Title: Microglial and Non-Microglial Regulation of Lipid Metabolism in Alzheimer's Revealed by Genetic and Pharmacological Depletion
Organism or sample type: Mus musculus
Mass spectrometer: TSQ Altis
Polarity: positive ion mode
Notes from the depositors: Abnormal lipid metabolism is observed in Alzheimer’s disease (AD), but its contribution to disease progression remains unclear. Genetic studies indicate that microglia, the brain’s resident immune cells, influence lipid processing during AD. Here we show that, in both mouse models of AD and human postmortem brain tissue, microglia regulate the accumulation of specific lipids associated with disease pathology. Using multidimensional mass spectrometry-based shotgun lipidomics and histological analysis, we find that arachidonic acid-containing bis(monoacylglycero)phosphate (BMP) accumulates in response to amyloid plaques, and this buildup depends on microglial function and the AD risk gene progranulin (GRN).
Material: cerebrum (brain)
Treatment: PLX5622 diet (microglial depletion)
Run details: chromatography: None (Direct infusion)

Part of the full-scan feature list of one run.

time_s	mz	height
3	587.3	5.0e5
5	616.2	5.2e5
5	611.6	5.1e5
7	716.7	3.7e5
7	565.5	3.1e5
7	483.5	1.7e5
8	626.1	1.2e6
8	753.9	3.8e5
9	541.4	4.2e5
9	666.0	4.0e5
9	587.9	3.3e5
9	497.3	2.5e5
9	528.5	2.0e5
10	562.5	1.1e6
10	595.1	5.4e5
10	646.1	4.4e5
10	637.6	4.1e5
10	559.5	3.8e5
10	540.2	3.1e5
10	802.7	2.9e5
11	647.9	6.0e5
11	666.7	3.5e5
12	620.8	5.8e5
12	664.5	4.1e5
12	709.7	4.0e5
13	639.0	4.1e5
13	731.8	2.6e5
14	628.7	3.3e5
